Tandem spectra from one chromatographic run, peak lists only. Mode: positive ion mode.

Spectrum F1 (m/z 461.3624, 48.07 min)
mz | 83.0946 | 85.0851 | 97.1274 | 99.0495 | 113.0260 | 141.0741 | 148.9840 | 155.0612 | 167.0956 | 289.1756 | 303.1204 | 307.1902 | 321.2195 | 415.4558 | 425.4894 | 442.6653 | 443.5152 | 444.3483
Rel. Int. | 0.05 | 0.25 | 0.02 | 0.34 | 0.02 | 0.83 | 0.07 | 0.54 | 0.03 | 0.96 | 1.00 | 0.64 | 0.54 | 0.02 | 0.02 | 0.03 | 0.17 | 0.03

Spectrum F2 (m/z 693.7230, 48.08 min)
mz | 184.0732 | 185.0768 | 186.0774 | 340.3568 | 354.3727
Rel. Int. | 1.00 | 0.19 | 0.07 | 0.04 | 0.14

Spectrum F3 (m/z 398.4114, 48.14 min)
mz | 109.0296 | 127.0323 | 199.0870 | 270.3107 | 272.3397 | 296.3027 | 298.1641 | 299.1363 | 309.3199 | 314.3855 | 325.3003 | 338.2874 | 352.2933 | 354.4084 | 363.3381 | 368.4195 | 370.4473 | 371.4447 | 380.4339 | 381.3594
Rel. Int. | 0.02 | 0.04 | 0.03 | 0.02 | 0.02 | 0.02 | 0.02 | 0.23 | 0.03 | 0.02 | 0.02 | 0.03 | 0.04 | 0.06 | 0.06 | 0.12 | 0.70 | 0.09 | 1.00 | 0.20

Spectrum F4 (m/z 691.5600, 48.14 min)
mz | 184.0730 | 185.0766 | 186.0773
Rel. Int. | 1.00 | 0.27 | 0.11

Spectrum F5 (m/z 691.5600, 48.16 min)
mz | 184.0895 | 185.0861 | 186.0790 | 567.6432 | 672.6577 | 673.6592
Rel. Int. | 1.00 | 0.29 | 0.12 | 0.03 | 0.03 | 0.20

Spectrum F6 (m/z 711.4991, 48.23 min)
mz | 146.9815 | 280.2629 | 488.4815 | 506.4922 | 528.4742 | 652.4662
Rel. Int. | 0.35 | 0.02 | 0.07 | 0.03 | 1.00 | 0.11

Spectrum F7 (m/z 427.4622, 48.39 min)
mz | 111.0674 | 129.0410 | 185.0299 | 185.8772 | 203.1661 | 217.2119 | 259.2888 | 269.1568 | 270.3007 | 283.2072 | 287.2672 | 295.2098 | 297.1284 | 301.3568 | 313.3153 | 315.2447 | 324.3517 | 343.2932 | 352.4317 | 353.3359 | 357.3064 | 367.4048 | 369.2544 | 370.2938 | 371.4322 | 381.3899 | 385.3982 | 391.4658 | 397.4157 | 399.3694 | 409.3943 | 410.4755 | 418.2982
Rel. Int. | 0.03 | 0.10 | 0.45 | 0.03 | 0.19 | 0.05 | 0.05 | 1.00 | 0.02 | 0.03 | 0.25 | 0.04 | 0.33 | 0.05 | 0.05 | 0.82 | 0.03 | 0.04 | 0.06 | 0.03 | 0.06 | 0.11 | 0.05 | 0.02 | 0.06 | 0.04 | 0.04 | 0.04 | 0.02 | 0.05 | 0.55 | 0.26 | 0.02

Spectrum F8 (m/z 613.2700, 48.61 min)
mz | 203.1916 | 239.2276 | 283.0862 | 327.2820 | 328.1646 | 340.0956 | 343.3271 | 355.2205 | 356.1475 | 357.1208 | 358.0985 | 373.1937 | 374.1783 | 376.3608 | 392.4507 | 486.4970 | 487.4815 | 550.5890 | 553.5932 | 555.5157 | 557.4833 | 580.1877 | 581.4987 | 594.6486 | 596.1116 | 596.9294
Rel. Int. | 0.05 | 0.28 | 0.02 | 0.73 | 0.04 | 0.16 | 0.02 | 0.09 | 0.18 | 0.23 | 0.25 | 0.02 | 0.02 | 0.09 | 0.05 | 0.03 | 0.02 | 0.02 | 0.02 | 0.02 | 0.03 | 0.05 | 0.02 | 0.14 | 1.00 | 0.03

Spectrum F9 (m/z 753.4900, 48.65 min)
mz | 183.9935 | 569.5330 | 570.5327 | 693.5609 | 694.5483 | 735.6689
Rel. Int. | 0.02 | 0.15 | 0.14 | 0.90 | 1.00 | 0.03

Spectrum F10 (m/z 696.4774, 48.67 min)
mz | 119.0862 | 137.0960 | 174.1398 | 184.0730 | 221.1531 | 222.1562 | 307.1107 | 308.1160 | 311.2972 | 363.1717 | 364.1749 | 403.2026 | 404.2038 | 419.2322 | 420.2380 | 460.2721 | 471.1912 | 480.2381 | 481.2440 | 496.2604 | 510.2483 | 511.2472 | 527.2537 | 528.2578 | 536.2986 | 537.3055 | 550.3112 | 556.3271 | 567.3224 | 583.3171 | 584.3203 | 592.3630 | 593.3701 | 623.3827 | 640.3815 | 648.4249
Rel. Int. | 0.05 | 0.07 | 0.05 | 0.07 | 0.33 | 0.13 | 0.05 | 0.05 | 0.04 | 0.44 | 0.36 | 0.04 | 0.06 | 0.25 | 0.23 | 0.08 | 0.06 | 0.12 | 0.09 | 0.06 | 0.08 | 0.04 | 0.42 | 1.00 | 0.26 | 0.11 | 0.05 | 0.04 | 0.08 | 0.20 | 0.89 | 0.28 | 0.07 | 0.07 | 0.31 | 0.22

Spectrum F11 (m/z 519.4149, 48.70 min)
mz | 193.1600 | 210.1795 | 227.1576 | 262.3268 | 263.2753 | 281.0967 | 363.3206 | 377.3984 | 387.2966 | 393.3425 | 443.5114 | 445.5440 | 459.4406 | 460.5273 | 461.5241 | 463.5042 | 473.5267 | 474.5127 | 475.5701 | 477.5081 | 484.5081 | 491.5316 | 500.5872 | 501.5564 | 502.5365 | 503.2412
Rel. Int. | 0.02 | 0.48 | 0.12 | 0.07 | 0.05 | 0.04 | 0.03 | 0.02 | 0.03 | 0.05 | 0.04 | 0.03 | 0.04 | 0.02 | 0.08 | 0.06 | 0.07 | 0.02 | 0.06 | 0.03 | 0.03 | 0.03 | 0.12 | 1.00 | 0.38 | 0.04

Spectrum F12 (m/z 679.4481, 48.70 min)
mz | 184.0732 | 185.0769 | 186.0776 | 250.2527 | 256.2623 | 262.2527 | 264.2682 | 280.2631 | 340.3208 | 439.2028 | 440.2068 | 455.1987 | 456.2014 | 493.2510 | 494.2531 | 495.2652 | 496.2684 | 500.4821 | 502.4979 | 511.2604 | 512.2633 | 518.4916 | 550.3156 | 551.3295 | 552.3315 | 567.3227 | 568.3260 | 606.3784 | 623.3851 | 624.3887 | 662.4413
Rel. Int. | 0.33 | 0.09 | 0.04 | 0.10 | 0.02 | 1.00 | 0.04 | 0.10 | 0.04 | 0.08 | 0.13 | 0.04 | 0.07 | 0.02 | 0.06 | 0.10 | 0.24 | 0.03 | 0.04 | 0.32 | 0.79 | 0.03 | 0.07 | 0.03 | 0.09 | 0.17 | 0.71 | 0.07 | 0.02 | 0.21 | 0.05

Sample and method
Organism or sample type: Homo sapiens
Acquired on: LTQ Orbitrap Velos
Preparation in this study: MPLEx chloroform/methanol extraction of cells, lipid (organic) phase dried; LC-MS/MS lipidomics in positive mode on a C18 HSS T3 column, LTQ Orbitrap Velos.
Material: primary lung fibroblasts
Method: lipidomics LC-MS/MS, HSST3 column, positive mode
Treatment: mock infection (control)
Time: 36 h
Dataset: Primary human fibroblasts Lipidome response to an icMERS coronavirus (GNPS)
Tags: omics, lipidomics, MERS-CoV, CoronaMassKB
